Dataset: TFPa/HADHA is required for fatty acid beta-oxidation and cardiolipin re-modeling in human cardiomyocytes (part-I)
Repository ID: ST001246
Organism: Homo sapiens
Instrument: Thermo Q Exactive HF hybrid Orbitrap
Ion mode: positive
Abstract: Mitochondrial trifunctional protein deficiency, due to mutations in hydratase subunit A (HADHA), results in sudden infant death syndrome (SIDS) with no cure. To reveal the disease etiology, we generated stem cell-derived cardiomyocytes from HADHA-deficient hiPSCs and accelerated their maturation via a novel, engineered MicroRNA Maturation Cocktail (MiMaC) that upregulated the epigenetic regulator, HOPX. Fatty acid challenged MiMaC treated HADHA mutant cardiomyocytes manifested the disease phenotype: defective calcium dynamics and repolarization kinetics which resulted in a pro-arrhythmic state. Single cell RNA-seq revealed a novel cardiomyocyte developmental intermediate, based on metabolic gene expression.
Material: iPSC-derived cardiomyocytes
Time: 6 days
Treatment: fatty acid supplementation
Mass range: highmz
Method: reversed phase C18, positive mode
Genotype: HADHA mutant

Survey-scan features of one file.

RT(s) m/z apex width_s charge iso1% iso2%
576 1654.3694 3.4e4 4 - - -
576 1621.4053 7.7e4 8 1 83 -
576 1753.7877 5.4e4 7 - - -
576 1541.9526 5.0e4 8 - - -
576 1560.9312 4.4e4 6 - - -
576 1657.8587 3.8e4 6 1 125 -
576 1511.9878 1.8e5 6 1 40 -
576 1652.3857 4.4e4 3 - - -
576 1564.9421 3.8e4 3 - - -
576 1511.4817 2.1e5 7 1 49 15
576 1532.9644 1.3e5 6 2 144 -
576 1593.4294 8.8e4 5 - - -
576 1559.4367 5.8e4 5 - - -
576 1530.4552 5.4e4 4 2 113 -
576 1570.4302 5.3e4 5 - - -
576 1647.9012 5.2e4 4 - - -
576 1585.9093 4.6e4 2 - - -
576 1643.8869 4.2e4 4 - - -
576 1639.3797 3.6e4 8 - - -
577 1522.4731 2.7e5 6 1 53 -
577 1663.8942 1.3e5 8 1 70 48
577 1561.9403 9.1e4 11 - - -
577 1593.9129 8.0e4 4 - - -
577 1599.9076 6.2e4 8 - - -
577 1650.8871 6.2e4 9 - - -
577 1634.4091 4.6e4 4 1 62 -
577 1576.4356 4.5e4 3 - - -
577 1302.9300 4.3e4 2 1 90 -
577 1689.8994 3.8e4 6 1 79 -
577 1697.3417 3.4e4 5 - - -
577 1563.4482 1.2e5 5 - - -
577 1591.4228 1.1e5 9 2 116 -
577 1597.9003 6.7e4 8 - - -
577 1679.3614 4.6e4 2 2 129 -
577 1605.4261 4.6e4 6 - - -
577 1781.8077 4.5e4 7 - - -
577 1698.8502 4.4e4 4 - - -
577 1755.7902 4.1e4 8 - - -
577 1777.8004 3.7e4 4 - - -
577 1738.8250 3.7e4 4 - - -
577 1676.3660 3.7e4 5 - - -
577 1682.8594 3.5e4 2 - - -
577 1547.9849 1.5e5 8 - - -
577 1603.9320 1.4e5 8 1 156 -
577 1693.8267 8.0e4 7 - - -
577 1721.8490 7.7e4 7 1 109 68
577 1619.8964 6.9e4 6 2 111 -
577 1678.8595 5.3e4 4 - - -
577 1633.8953 5.1e4 5 - - -
577 1680.8627 5.0e4 4 - - -
577 1779.8079 4.9e4 5 - - -
577 1655.8467 4.5e4 2 1 77 -
577 1692.3670 3.4e4 4 - - -
577 1569.9486 4.1e4 3 - - -
577 1688.9096 3.4e4 8 - - -
578 1782.8072 3.5e4 7 1 64 -
579 1545.9746 3.0e5 8 1 87 -
579 1524.4910 6.2e4 6 - - -
579 1719.8438 4.9e4 9 - - -
579 1546.4742 4.1e4 4 1 69 -
579 1548.9744 4.9e4 3 - - -
580 1630.9530 3.8e4 12 - - -
581 1631.9599 3.3e4 7 - - -
581 1472.9619 5.1e4 11 - - -
585 1528.0295 1.3e5 7 1 92 49
585 1523.0691 1.2e5 5 1 77 36
585 1507.0530 9.6e4 5 1 49 -
585 1550.0110 7.5e4 6 1 99 55
585 1571.9956 6.3e4 6 1 95 53
585 1606.4612 3.5e4 3 1 78 -
589 1470.9458 3.4e4 6 - - -
589 1469.9409 4.5e4 6 - - -
589 1854.5274 4.0e4 3 - - -
589 1447.9587 4.5e4 8 - - -
589 1613.8723 3.4e4 5 - - -
590 1554.9201 5.8e4 6 - - -
590 1839.5141 4.0e4 3 1 148 -
590 1611.8716 3.3e4 6 - - -
590 1813.5007 2.9e5 3 1 128 -
590 1495.9584 2.1e5 7 1 89 -
590 1812.4995 1.6e5 3 - - -
590 1855.5262 6.5e4 3 1 113 94
590 1555.9210 5.5e4 6 1 57 -
590 1653.4091 4.5e4 4 - - -
591 1473.9733 2.2e5 7 - - -
591 1405.0013 7.4e4 5 - - -
591 1576.3669 5.3e4 3 1 106 -
591 1471.9563 4.9e4 12 - - -
591 1450.0514 3.6e4 4 - - -
591 1451.9953 4.2e5 6 1 85 -
591 1430.0130 3.9e5 5 1 86 39
591 1447.0401 3.5e5 5 1 83 40
591 1502.0005 3.0e5 7 - - -
591 1481.0250 2.1e5 6 - - -
591 1474.9767 2.0e5 7 - - -
591 1425.9799 1.0e5 6 1 86 -
591 1403.9981 9.2e4 5 - - -
591 1421.0247 7.7e4 5 1 82 38
591 1637.8886 7.4e4 7 1 99 101
591 1582.9383 7.4e4 6 1 47 -
591 1678.4205 6.5e4 4 1 119 -
591 1553.9158 6.1e4 6 - - -
591 1602.3846 6.0e4 4 1 117 68
591 1859.5182 4.9e4 5 - - -
591 1498.4767 4.4e4 5 1 87 -
591 1487.4859 4.1e4 4 1 56 -
591 1780.4652 4.0e4 5 1 116 -
591 1652.4039 3.8e4 5 - - -
591 1406.0041 3.7e4 5 - - -
591 1487.9899 3.3e4 4 1 40 -
591 1579.9319 1.6e5 7 - - -
591 1806.4803 5.3e4 5 - - -
591 1448.9612 4.0e4 6 - - -
591 1578.3745 3.5e4 3 - - -
592 1523.4830 4.1e4 6 - - -
592 1755.8039 3.4e4 8 - - -
592 1521.9735 4.5e5 7 1 87 48
592 1580.9357 1.6e5 7 1 83 -
592 1704.4344 9.6e4 5 1 114 -
592 1522.4758 6.4e4 6 - - -
592 1500.4943 6.1e4 5 1 47 -
592 1832.4945 5.8e4 5 1 122 76
592 1510.9808 5.4e4 5 2 116 -
592 1640.8945 5.4e4 7 1 74 49
592 1515.9525 5.0e4 6 1 75 -
592 1695.8447 4.6e4 7 1 82 -
592 1860.5214 3.3e4 4 - - -
593 1807.4836 6.9e4 5 - - -
593 1698.8509 3.5e4 7 1 101 56
593 1628.4015 7.1e4 4 1 103 -
593 1697.8495 4.5e4 7 - - -
594 1606.9541 5.7e4 9 - - -
594 1730.4496 9.5e4 6 1 118 -
594 1664.9108 4.9e4 8 - - -
595 1276.3556 2.6e5 4 1 127 -
595 1504.0251 2.0e5 7 1 83 -
595 1526.0055 1.2e5 7 - - -
595 1656.4264 5.0e4 5 - - -
595 1665.9146 4.2e4 8 1 75 -
595 1482.0430 2.0e5 7 1 83 43
595 1499.0694 2.0e5 6 1 64 31
595 1547.9914 9.7e4 8 - - -
595 1654.4187 7.8e4 5 - - -
595 1756.4645 6.6e4 6 1 111 -
595 1607.9567 5.6e4 8 1 47 -
595 1304.3670 4.7e4 4 1 119 84
595 1318.3817 3.6e4 4 1 97 77
595 1303.3663 3.4e4 4 - - -
596 1655.4226 9.0e4 5 - - -
596 1527.0109 1.0e5 7 - - -
597 1680.4353 9.5e4 4 1 108 65
597 1548.9953 8.1e4 7 - - -
597 1782.4773 4.6e4 10 1 118 -
599 1708.4584 6.9e4 5 - - -
599 1706.4508 9.3e4 6 - - -
600 1732.4665 1.1e5 5 1 113 74
600 1707.4548 1.0e5 5 - - -
601 1760.4895 6.9e4 4 1 42 -
601 1369.1660 5.2e4 4 - - -
602 1368.1627 4.9e4 4 - - -
604 1886.5242 9.1e4 3 1 159 -
605 1808.4985 4.6e4 6 - - -
607 1809.5022 5.8e4 6 - - -
607 1834.5141 4.3e4 5 1 131 -
607 1427.9960 1.2e5 7 - - -
607 1406.0139 1.1e5 9 - - -
607 1423.0411 9.6e4 9 - - -
607 1449.9761 8.3e4 9 - - -
607 1471.9586 6.8e4 8 - - -
607 1707.4553 6.7e4 5 - - -
607 1430.0052 6.0e4 9 - - -
607 1408.0208 4.3e4 9 - - -
607 1425.0472 3.7e4 9 - - -
608 1428.9998 9.5e4 8 - - -
608 1708.4590 3.9e4 4 - - -
609 1407.0173 9.9e4 9 - - -
609 1424.0456 7.8e4 9 - - -
609 1450.9804 7.5e4 9 - - -
609 1472.9618 6.2e4 7 - - -
609 1706.4515 6.1e4 4 - - -
609 1680.4356 3.3e4 4 1 109 -
612 1455.0151 8.8e4 12 - - -
612 1502.0051 7.3e4 9 - - -
612 1523.9895 5.8e4 9 1 88 -
612 1242.1138 5.3e4 3 1 101 45
612 1270.1357 5.2e4 3 - - -
613 1480.0252 1.2e5 9 1 82 -
613 1454.0106 1.1e5 12 - - -
613 1268.1290 1.1e5 4 1 97 -
613 1432.0284 8.9e4 9 - - -
613 1503.0095 6.4e4 9 - - -
613 1434.0357 3.7e4 9 1 34 -
614 1482.0371 6.4e4 10 - - -
614 1784.4959 3.6e5 4 1 125 87
614 1350.3738 1.9e5 4 1 133 -
614 1458.0433 1.6e5 7 1 82 39
614 1758.4805 1.5e5 5 1 121 -
614 1475.0701 1.5e5 7 1 79 34
614 1449.0558 7.6e4 9 1 76 -
614 1433.0321 7.2e4 9 - - -
614 1378.3849 3.7e4 3 1 96 80
614 1506.0393 4.4e4 8 - - -
615 1862.5418 2.6e5 4 1 127 88
615 1484.0581 6.0e4 8 1 84 -
615 1501.0852 5.9e4 5 1 70 37
615 1805.5588 4.2e4 4 1 129 85
615 1507.0445 3.8e4 8 - - -
615 1831.5716 4.1e4 4 1 135 88
615 1866.5556 4.2e4 4 - - -
616 1294.1434 5.1e4 3 1 91 -
616 1682.4470 1.6e5 3 1 117 -
616 1888.5568 6.8e4 4 1 125 83
617 1708.4633 4.1e5 3 1 118 -
617 1729.5278 4.2e4 3 1 115 -
617 1960.5336 6.4e4 3 1 176 -
617 1320.1591 5.4e4 3 1 97 51
617 1450.2789 4.6e4 3 1 103 61
617 1606.4162 2.1e5 3 1 110 61
618 1476.2947 8.6e4 3 1 122 63
618 1756.5456 3.6e4 7 - - -
618 1627.4776 7.7e4 3 1 109 68
618 1217.9878 6.4e4 4 1 78 36
618 1502.3101 6.3e4 3 1 108 61
619 1656.5078 3.7e4 4 1 38 -
619 1653.4926 1.3e5 4 1 112 64
619 1244.0026 8.8e4 5 1 86 43
620 1608.3682 4.4e4 3 1 107 74
621 1700.4365 3.7e4 4 1 120 96
621 1270.0189 7.5e4 7 1 83 51
621 1787.5119 3.9e5 7 - - -
621 1679.5077 2.8e5 4 1 126 70
621 1768.4269 5.2e4 3 1 140 -
621 1472.0458 4.5e4 13 - - -
621 1749.4973 3.9e4 5 - - -
621 1826.3913 3.4e4 3 1 130 -
621 1726.4498 5.9e4 4 1 151 81
621 1635.3887 4.5e4 3 1 68 28
621 1774.5083 3.4e4 5 1 133 -
622 1852.4089 4.2e4 4 1 155 -
622 1808.5776 3.9e4 3 - - -
622 1813.5279 3.2e5 6 - - -
622 1794.4480 8.2e4 3 1 119 -
622 1752.4650 7.0e4 4 1 102 79
622 1820.4662 7.0e4 4 1 146 -
622 1778.4817 5.7e4 5 1 117 83
622 1823.4727 5.4e4 4 1 56 31
622 1469.0188 5.0e4 5 1 65 -
622 1748.4958 4.3e4 4 - - -
622 1938.3884 4.1e4 4 - - -
622 1804.4935 3.8e4 5 - - -
622 1878.4272 3.7e4 4 1 150 -
622 1911.3691 3.4e4 4 1 101 -
623 1757.5546 3.9e5 4 1 123 84
623 1783.5701 1.6e5 4 1 131 -
623 1822.4709 8.5e4 4 - - -
623 1880.4288 6.2e4 4 1 82 68
623 1805.4957 4.1e4 5 - - -
624 1905.4448 3.6e4 4 1 101 -
625 1838.5412 2.2e5 6 1 133 -
625 1864.5574 1.5e5 4 1 135 -
625 1785.5776 1.1e5 4 - - -
625 1296.0354 6.7e4 8 1 97 44
625 1890.5762 6.3e4 5 - - -
625 1643.4553 3.4e4 4 - - -
627 1891.5777 7.6e4 5 - - -
627 1661.4067 3.8e4 4 - - -
630 1426.3927 2.2e5 4 1 79 54
630 1725.5007 5.4e4 7 - - -
631 1425.3938 1.9e5 4 - - -
631 1429.3914 7.0e4 4 - - -
631 1424.3926 1.3e5 4 - - -
631 1724.4978 4.4e4 7 - - -
631 1430.3905 3.9e4 4 - - -
631 1726.5045 3.5e4 6 - - -
633 1776.5284 7.6e4 6 1 130 82
633 1802.5441 5.2e4 6 1 128 -
634 1866.5735 4.1e5 8 1 122 85
634 1750.5126 7.4e4 6 1 116 78
634 1862.6236 5.3e4 9 - - -
634 1739.5078 3.7e4 5 - - -
634 1737.4985 1.2e5 4 - - -
634 1863.6260 3.6e4 9 - - -
634 1762.5111 3.5e5 4 1 127 82
634 1811.5950 8.6e4 5 - - -
634 1757.5592 4.3e4 4 1 119 91
634 1861.6192 4.0e4 9 - - -
635 1809.5886 1.0e5 5 1 126 -
635 1812.6043 3.9e4 4 1 34 -
635 1783.5737 8.9e4 4 1 126 75
635 1835.6044 8.2e4 6 1 129 90
637 1322.0538 5.0e4 12 1 97 51
638 1892.5891 1.5e5 9 1 143 100
638 1918.6059 4.9e4 4 1 143 98
640 1712.4866 8.0e4 2 - - -
640 1733.5587 1.1e5 1 1 136 -
640 1246.0166 9.8e4 3 1 79 35
640 1721.5074 6.8e4 3 1 79 41
640 1726.5045 4.6e4 2 1 107 52
640 1746.5164 4.6e4 2 1 151 83
640 1694.4956 4.2e4 4 1 95 77
641 1636.4618 2.1e5 3 1 118 74
641 1752.5188 7.6e4 3 1 127 86
641 1823.4832 3.7e4 2 - - -
642 1759.5710 3.1e5 3 1 134 -
642 1631.5070 1.2e5 3 1 113 76
642 1746.4274 8.6e4 3 1 149 -
642 1689.6242 7.6e4 2 - - -
642 1273.0336 5.5e4 3 1 52 -
642 1890.3751 5.3e4 2 1 56 66
642 1848.4971 3.7e4 2 1 176 -
642 1697.4976 3.7e4 3 - - -
642 1785.5864 3.0e5 3 1 139 -
642 1772.4516 1.9e5 4 1 136 -
642 1506.3394 1.8e5 5 1 111 61
642 1730.4826 1.6e5 4 1 112 71
642 1811.6065 1.5e5 2 1 141 -
642 1704.4681 1.0e5 3 1 112 74
642 1778.5423 9.9e4 3 1 131 80
642 1480.3264 9.7e4 3 1 102 55
642 1830.4135 6.1e4 3 1 132 -
642 1805.4073 4.9e4 2 1 89 -
642 1910.4575 4.1e4 2 - - -
642 1467.0000 4.0e4 2 1 99 -
642 1715.8550 3.4e4 2 - - -
642 1472.0411 3.4e4 3 1 120 -
642 1800.4841 2.9e5 5 1 64 41
642 1320.2370 2.6e5 5 1 50 19
642 1756.4974 1.5e5 5 1 111 90
642 1714.7139 1.1e5 3 - - -
642 1714.7716 8.7e4 3 1 141 85
642 1740.7355 8.6e4 2 1 154 -
642 1324.1866 7.2e4 6 1 89 -
642 1716.6410 6.8e4 2 1 37 -
642 1856.4304 6.2e4 3 1 131 -
642 1451.9917 6.0e4 3 1 80 72
642 1688.7491 5.7e4 2 1 119 -
642 1449.9789 5.3e4 3 1 58 -
642 1839.6134 4.9e4 3 - - -
642 1457.0206 3.4e4 3 1 78 -
642 1968.4228 3.4e4 4 - - -
643 1798.4762 2.4e5 5 - - -
643 1533.3578 1.4e5 6 1 57 -
643 1741.6570 8.0e4 2 - - -
643 1742.7987 6.8e4 2 - - -
643 1804.5471 6.3e4 4 1 124 85
643 1736.8409 5.0e4 2 - - -
643 1471.0316 5.8e4 4 - - -
643 1767.8147 4.5e4 2 - - -
644 1746.5400 6.0e4 5 - - -
644 1319.2331 2.4e5 5 - - -
644 1768.8308 4.8e4 3 - - -
644 1903.5233 3.4e4 4 - - -
645 1293.2160 1.2e5 4 1 95 -
645 1741.8000 1.0e5 5 - - -
645 1799.4834 3.3e5 5 - - -
645 1782.5072 1.5e5 6 1 97 79
645 1835.5373 7.6e4 4 - - -
645 1886.4628 6.2e4 5 1 75 -
645 1864.6334 5.1e4 3 - - -
645 1824.4978 2.0e5 5 1 146 -
645 1851.5194 1.7e5 4 - - -
645 1808.5158 8.8e4 5 1 121 83
645 1838.6145 7.4e4 5 - - -
645 1803.4905 7.0e4 5 - - -
645 1943.4197 4.1e4 4 1 92 -
645 1472.0403 3.4e4 3 - - -
646 1532.3565 1.4e5 6 - - -
646 1558.3683 9.0e4 3 1 95 -
646 1535.3637 4.5e4 1 - - -
646 1834.5332 6.3e4 4 - - -
646 1811.5338 3.7e4 3 - - -
646 1298.1721 4.1e4 3 1 105 -
646 1813.6159 2.4e5 5 1 127 73
646 1498.4098 1.9e5 4 1 143 -
646 1852.5216 1.8e5 4 1 64 46
646 1850.5128 1.3e5 4 - - -
646 1910.4743 7.3e4 4 1 84 70
646 1882.4537 6.2e4 4 1 168 -
646 1877.5333 5.8e4 4 - - -
646 1560.3792 4.4e4 3 1 54 -
646 1908.4735 4.1e4 4 - - -
646 1836.5412 4.0e4 4 - - -
646 1945.4133 3.4e4 2 1 59 -
647 1966.4276 3.6e4 1 1 102 -
647 1942.4169 5.2e4 4 - - -
647 1909.4787 6.1e4 3 - - -
648 1774.5513 8.5e4 3 1 113 -
648 1272.0345 7.1e4 6 1 86 -
648 1748.5329 6.9e4 4 1 133 -
648 1894.6069 6.6e4 6 1 116 -
648 1723.5169 5.8e4 4 - - -
648 1878.5346 5.2e4 5 - - -
648 1970.4312 3.8e4 3 - - -
648 1697.5020 3.4e4 4 - - -
648 1298.0503 8.7e4 5 1 97 48
648 1800.5721 5.6e4 3 1 124 -
648 1722.5144 5.5e4 3 - - -
648 1823.5897 3.6e4 8 - - -
648 1728.5272 3.5e4 4 - - -
649 1755.5380 5.8e4 8 - - -
